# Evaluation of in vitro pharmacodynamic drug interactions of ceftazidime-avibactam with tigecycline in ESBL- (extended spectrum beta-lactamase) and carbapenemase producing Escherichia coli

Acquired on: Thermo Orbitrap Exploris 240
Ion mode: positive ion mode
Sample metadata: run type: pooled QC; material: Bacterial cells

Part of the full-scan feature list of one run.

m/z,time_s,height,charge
440.2376,664,1.0e6,2
201.0868,664,1.0e6,-
514.2977,664,9.7e5,1
257.1494,664,9.1e5,-
458.2970,665,2.4e6,1
362.1556,665,1.3e6,1
203.1389,665,1.2e6,-
612.3454,665,9.3e5,1
118.0861,666,6.5e6,-
331.2337,666,4.0e6,1
302.1708,666,3.6e6,1
189.0869,666,8.2e5,-
368.1469,666,6.0e5,-
319.1398,667,5.1e6,1
354.1150,667,2.0e6,1
446.2429,667,1.8e6,1
324.1186,667,1.0e6,1
180.0866,667,6.3e5,-
423.2600,668,6.0e5,-
412.1713,669,5.6e6,1
446.7352,669,2.9e6,2
618.3237,669,2.6e6,1
343.1610,669,1.7e6,1
389.2393,669,1.5e6,-
499.2507,669,1.4e6,1
543.2404,669,1.0e6,1
354.1770,669,8.6e5,-
72.0806,670,3.8e6,-
190.1185,670,3.6e6,1
390.2114,670,1.5e6,2
201.9837,670,9.3e5,-
173.0919,670,8.0e5,-
90.0548,670,4.9e6,-
70.0650,670,4.6e6,-
231.0974,670,6.5e5,-
603.3339,671,2.1e6,1
282.1787,671,7.9e5,-
519.3859,671,6.6e5,-
375.2236,673,3.6e6,1
274.2124,673,2.2e6,1
122.0826,673,9.0e5,-
289.2000,674,2.8e6,1
376.1712,676,3.4e6,1
387.1872,676,1.7e6,1
690.4019,676,7.5e5,1
201.0869,677,4.9e6,1
604.2816,677,1.2e6,1
225.1232,677,9.8e5,-
625.3408,678,5.1e6,1
342.1770,678,4.0e6,1
72.0806,678,3.7e6,-
313.1743,678,2.7e6,2
317.2181,678,2.1e6,1
260.1604,678,1.0e6,-
166.0861,679,7.9e6,-
207.0974,679,2.0e6,1
375.2059,679,1.7e6,1
240.0979,679,9.1e5,-
665.3607,679,6.7e5,1
223.0746,679,6.5e5,-
189.0869,679,6.3e5,-
120.0654,680,3.7e6,-
321.1920,680,8.9e5,-
388.1824,680,7.2e5,1
104.0705,681,3.1e6,-
601.3408,681,1.9e6,1
334.1796,681,1.7e6,2
584.3394,681,1.4e6,1
746.3820,681,1.2e6,1
375.2349,681,1.1e6,1
641.3760,681,1.0e6,1
132.0654,682,1.5e6,-
74.0599,682,1.1e6,-
472.2036,682,7.0e5,1
255.1339,682,6.7e5,-
463.2031,682,6.3e5,1
558.3239,682,2.6e6,1
156.1494,682,6.1e5,-
148.0603,683,4.0e6,-
218.1134,683,2.2e6,1
486.2919,683,1.7e6,1
177.0868,683,7.8e5,-
451.2296,683,6.6e5,1
241.0793,684,1.6e6,1
501.2300,684,6.3e5,1
320.1450,685,8.3e5,1
156.0767,685,7.1e5,-
304.2995,686,8.6e5,-
356.1926,686,7.9e5,-
277.1269,686,7.4e5,-
256.1422,686,6.1e5,-
476.2823,688,5.3e6,1
403.2297,688,4.1e6,1
402.2456,688,6.6e5,-
118.0861,689,5.7e6,-
261.1938,689,1.8e6,-
74.0599,689,1.2e6,-
278.1530,689,8.7e5,-
517.2248,689,7.6e5,1
376.1712,689,6.8e5,1
312.1664,690,6.4e5,-
70.0650,691,4.5e6,-
472.2146,691,1.2e6,1
440.1661,691,9.4e5,1
76.0392,691,7.1e5,-
643.3518,692,7.0e5,1
564.2382,692,6.7e5,-
72.0806,693,3.7e6,-
147.1127,693,9.6e5,-
253.0853,693,6.4e5,-
242.1862,694,4.4e6,1
519.3860,694,4.2e6,1
261.1938,694,3.8e6,-
542.2564,694,1.8e6,-
602.3249,694,1.6e6,-
282.1786,694,1.5e6,1
485.2351,694,1.3e6,1
357.2494,694,1.2e6,1
226.0821,694,1.0e6,1
587.3390,694,6.0e5,1
597.3347,694,4.3e6,1
810.3615,694,2.2e6,1
554.3039,694,1.6e6,1
207.0974,694,1.4e6,-
86.0947,694,8.8e5,-
604.2818,694,8.4e5,1
129.1021,694,7.9e5,-
379.2085,694,7.8e5,-
65.0496,694,7.3e5,-
84.0806,695,6.4e5,-
260.1893,696,1.7e6,-
294.1670,696,1.4e6,1
86.0963,697,6.2e6,-
70.0650,697,4.4e6,-
205.0818,697,2.9e6,1
630.2718,697,8.1e5,1
352.0629,697,8.0e5,-
248.1241,697,7.6e5,-
416.2614,697,6.1e5,-
90.0548,698,4.5e6,-
497.2085,699,2.1e6,1
250.1054,699,1.3e6,-
74.0599,699,1.3e6,-
287.0638,699,7.7e5,-
519.1904,699,6.0e5,-
423.2235,700,8.0e6,1
118.0861,700,5.7e6,-
375.2236,700,5.2e6,1
271.0898,700,4.6e6,1
417.2454,700,2.8e6,1
504.2771,700,2.5e6,1
594.7908,700,7.8e5,-
213.0869,700,6.5e5,-
497.2826,702,1.9e6,1
249.1451,703,3.0e6,2
418.2182,703,2.2e6,1
362.1555,703,2.2e6,1
257.1607,703,1.2e6,2
350.1556,703,9.8e5,1
189.0868,703,8.9e5,-
444.2815,703,6.5e5,-
317.1453,704,1.1e6,1
331.2337,704,1.1e6,1
471.2921,704,1.0e6,1
573.2507,704,9.3e5,1
374.1556,704,8.1e5,1
192.0865,704,6.3e5,-
299.1000,705,7.1e6,1
295.0955,705,5.7e6,1
184.0732,705,2.4e6,1
74.0235,705,1.7e6,-
553.2905,705,1.2e6,2
376.1711,705,1.1e6,1
346.2211,705,9.0e5,-
187.0712,705,6.9e5,-
162.0967,706,2.5e6,-
70.0286,706,8.4e5,-
373.1715,706,8.1e5,1
116.0341,707,7.2e6,1
74.0235,707,4.8e6,1
416.1593,707,2.6e6,1
156.0721,707,1.2e6,-
106.0497,707,1.2e6,-
306.1591,708,5.5e6,1
235.0923,708,2.7e6,1
138.0580,708,7.7e5,-
427.1821,708,6.1e5,1
158.0808,709,1.1e6,-
156.0805,710,1.8e6,-
460.2510,710,6.5e5,1
156.0495,711,6.5e5,-
526.2975,712,6.7e5,1
448.1824,714,6.6e5,-
280.1489,714,6.1e5,-
205.0817,715,4.9e6,1
294.1670,715,4.8e6,1
411.2165,715,4.4e6,2
275.1843,715,2.6e6,1
157.0736,715,2.5e6,-
163.0711,715,1.8e6,-
279.1562,715,1.7e6,-
361.2442,715,1.1e6,1
70.0638,715,9.0e5,-
254.1266,715,8.7e5,1
187.0711,715,8.6e5,-
83.0602,715,6.8e5,-
170.0446,715,6.2e5,-
175.1439,716,2.7e6,1
90.0548,717,4.2e6,-
115.0879,717,6.6e5,-
86.0963,718,5.6e6,-
235.1188,718,3.6e6,1
156.0809,718,1.4e6,-
375.2346,718,1.0e6,-
253.1381,718,6.5e5,-
331.2336,718,1.1e6,1
414.2707,718,1.0e6,1
498.3030,718,9.2e5,1
150.0582,719,4.2e6,-
189.1596,720,6.9e6,1
90.0549,720,4.0e6,-
469.2764,720,9.8e5,1
204.0976,720,6.1e5,-
491.3546,721,5.3e6,1
84.0791,721,1.0e6,-
84.0803,721,6.7e5,-
375.2235,722,6.7e6,1
362.1555,722,5.2e6,1
247.1785,722,3.7e6,1
129.1021,722,1.6e6,-
84.0807,722,1.1e6,-
61.5457,722,7.6e5,-
90.0548,723,4.6e6,-
643.3399,723,1.6e6,1
341.2180,724,1.6e6,-
423.2235,724,9.4e5,1
479.2245,725,8.3e5,-
299.0999,726,7.3e6,1
259.0922,726,2.0e6,1
226.0821,727,6.3e6,1
72.0806,727,3.6e6,-
120.0654,727,3.3e6,-
187.0712,727,9.1e5,-
574.3187,727,6.1e5,-
180.0766,727,6.1e5,-
182.0922,728,1.1e6,-
86.0963,729,5.4e6,-
74.0599,729,1.0e6,-
118.0861,730,5.8e6,-
303.2024,730,4.9e6,1
472.2762,730,7.6e6,1
136.5894,730,8.8e5,-
347.2286,731,7.7e6,1
106.0497,731,1.1e6,-
558.2513,731,7.9e5,1
317.2181,732,3.4e6,1
449.1876,733,8.8e5,1
333.1919,733,6.8e5,-
436.2080,734,2.3e6,2
373.1715,734,1.4e6,1
328.1852,734,9.8e5,2
446.2606,735,1.4e6,1
274.1234,736,7.0e5,-
70.0650,737,3.8e6,-
296.1687,737,7.0e5,-
257.0746,737,6.4e5,-
275.1843,738,6.9e6,1
547.3669,738,3.8e6,1
400.2300,738,3.8e6,1
217.0818,738,1.6e6,-
72.0794,738,1.2e6,-
68.5472,738,8.9e5,-
175.1188,738,7.4e5,-
234.1085,738,6.6e5,-
86.0963,740,5.8e6,-
274.1989,740,1.9e6,1
118.0861,741,6.0e6,-
322.1870,741,5.7e6,1
193.0817,741,1.9e6,-
76.0392,741,7.8e5,-
407.2286,742,4.7e6,1
695.3403,742,1.9e6,2
561.7797,742,9.7e5,-
525.7693,742,6.1e5,2
90.0548,742,4.8e6,-
365.1850,742,1.2e6,1
421.1861,742,1.0e6,1
310.1869,742,6.1e5,-
267.1338,744,3.0e6,1
343.2087,744,6.3e5,-
460.3126,745,4.1e6,1
267.1581,745,9.3e5,-
767.4032,745,9.2e5,1
429.2452,745,7.9e5,1
384.2056,745,6.1e5,2
362.1555,746,3.2e6,1
120.0654,746,3.1e6,-
123.0843,746,1.4e6,-
241.0819,746,1.3e6,1
497.2587,746,1.2e6,1
299.0846,746,1.2e6,-
100.0756,746,9.8e5,-
133.5841,746,9.6e5,-
553.1981,746,9.0e5,1
226.1548,746,8.3e5,-
136.5893,747,5.0e6,-
150.0582,747,4.4e6,-
176.0551,747,1.8e6,-
542.2562,747,1.4e6,1
161.1283,747,1.1e6,-
118.0861,748,5.9e6,-
278.6634,748,1.6e6,2
272.1606,748,6.8e5,-
227.1137,749,1.9e6,1
556.3194,749,6.0e5,1
257.1242,750,8.2e6,1
294.1808,750,4.4e6,1
273.1686,750,1.7e6,1
70.0638,750,6.1e5,-
432.1720,750,6.0e5,-
378.1505,751,2.1e6,1
137.0910,751,1.3e6,-
497.7603,751,6.0e5,-
175.1188,752,2.9e6,1
191.0661,752,2.2e6,1
84.0806,752,6.5e5,-
90.0548,753,4.5e6,1
247.1785,753,2.5e6,1
72.0794,753,1.1e6,-
147.1127,753,1.1e6,-
382.1719,753,8.1e5,1
491.3547,753,6.8e5,-
355.1244,753,6.3e5,-
490.2503,753,6.1e5,1
118.0861,754,6.2e6,-
86.0963,754,5.6e6,-
72.0806,754,3.9e6,-
372.2239,754,3.8e6,1
228.1705,754,3.5e6,1
120.0654,754,3.2e6,-
129.1021,754,7.5e5,-
217.0818,754,4.8e6,1
235.0924,754,3.3e6,-
517.7720,754,2.1e6,2
562.2775,754,1.2e6,2
403.2297,754,1.1e6,1
348.1398,754,9.0e5,1
404.2025,755,1.9e6,1
303.2024,755,9.1e5,1
360.1398,755,6.9e5,-
361.2079,756,6.7e6,1
400.2301,757,6.4e5,-
148.0603,758,1.0e6,-
373.1716,758,6.7e5,-
415.2115,758,6.3e5,2
192.0865,760,1.6e6,1
334.1796,760,1.4e6,2
386.2396,760,6.3e5,1
157.1083,761,9.3e5,-
118.0861,762,5.2e6,-
425.2617,762,2.9e6,1
395.2035,762,1.4e6,1
532.2672,762,8.1e5,2
402.1869,763,3.9e6,1
188.1756,763,3.1e6,1
519.2593,763,6.5e5,2
456.7245,763,6.3e5,2
727.8882,764,8.9e5,2
329.1929,764,7.6e5,-
483.2433,764,7.1e5,2
375.2236,765,7.2e6,1
411.2236,765,5.7e6,1
120.0654,765,3.0e6,-
386.1321,765,9.9e5,1
347.2287,765,8.6e5,1
625.8088,765,8.2e5,1
70.0650,766,4.3e6,-
226.1549,766,4.6e6,1
245.1628,766,2.9e6,1
70.0638,766,1.7e6,-
506.2452,766,1.5e6,1
303.1119,766,8.2e5,-
333.2130,767,5.3e6,1
407.1957,767,2.2e6,1
122.5863,767,1.4e6,-
415.2186,767,9.4e5,1
235.0924,768,1.9e6,1
262.1395,768,8.9e5,1
271.1035,768,6.9e5,-
421.1862,769,2.0e6,1
267.1086,769,1.3e6,1
532.2833,769,8.3e5,-
590.7883,769,6.4e5,1
367.1974,770,1.5e6,1
212.0665,770,1.1e6,-
118.0861,771,5.9e6,-
393.1802,771,7.0e5,1
90.0549,773,4.0e6,-
245.0768,774,1.4e6,1
386.2146,775,1.8e6,1
